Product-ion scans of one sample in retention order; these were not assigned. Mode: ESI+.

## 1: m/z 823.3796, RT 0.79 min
m/z:
437.193, 823.381, 409.175
Intensity:
100, 55, 16

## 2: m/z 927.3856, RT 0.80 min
m/z:
437.194, 823.381, 513.180, 927.386, 867.363, 409.175, 453.159
Intensity:
100, 49, 48, 31, 26, 18, 5

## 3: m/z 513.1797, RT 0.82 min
m/z:
513.180, 290.270, 487.280, 453.158, 242.249, 471.166, 274.273, 230.249, 379.111, 212.239
Intensity:
100, 78, 39, 29, 19, 17, 10, 10, 7, 4

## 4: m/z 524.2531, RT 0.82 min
m/z:
451.166, 449.150, 393.088, 524.258, 395.101, 513.183, 337.025, 331.129, 522.238, 415.211
Intensity:
100, 83, 36, 20, 15, 13, 10, 10, 10, 8

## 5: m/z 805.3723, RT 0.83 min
m/z:
437.194, 230.248, 805.371, 644.453, 391.166
Intensity:
100, 31, 31, 15, 11

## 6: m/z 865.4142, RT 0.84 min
m/z:
437.195, 451.210, 805.370, 865.418, 391.171
Intensity:
100, 52, 31, 16, 7

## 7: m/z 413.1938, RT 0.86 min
m/z:
304.301, 133.065, 279.124, 413.199, 212.238, 281.141, 263.129, 115.076, 395.186
Intensity:
100, 52, 22, 19, 15, 12, 9, 7, 5

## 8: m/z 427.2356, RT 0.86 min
m/z:
427.236, 59.063, 304.302, 279.125, 413.198, 133.065, 263.127, 413.332, 413.304, 281.138
Intensity:
100, 62, 45, 24, 21, 14, 9, 5, 4, 4

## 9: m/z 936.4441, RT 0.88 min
m/z:
415.213, 451.165, 449.150, 451.204, 522.241, 936.440, 432.241, 395.104, 331.130, 427.237
Intensity:
100, 58, 53, 41, 32, 29, 27, 24, 18, 14

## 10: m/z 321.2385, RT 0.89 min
m/z:
133.065, 149.025, 251.067, 251.121, 143.089, 251.136, 177.059
Intensity:
100, 20, 8, 7, 6, 5, 4

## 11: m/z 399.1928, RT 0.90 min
m/z:
163.076, 343.145, 399.197, 119.086, 360.183
Intensity:
100, 38, 12, 6, 4

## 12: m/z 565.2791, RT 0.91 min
m/z:
565.280, 486.297, 488.290, 59.063, 509.218, 397.202, 411.182, 414.228, 453.226, 471.235
Intensity:
100, 18, 18, 13, 12, 12, 7, 6, 6, 5

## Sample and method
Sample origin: Mus musculus
Genotype: Abca1/Abcg1 double knockout, rod specific
Time: 1 year old
Material: retinal tissue
Title: Metabolomics Workbench ST000682 - GNPS - Retinal tissue knockout to study efflux of cholesterol (AGCA1/G1 double KO - TY and LysM cre) - part II
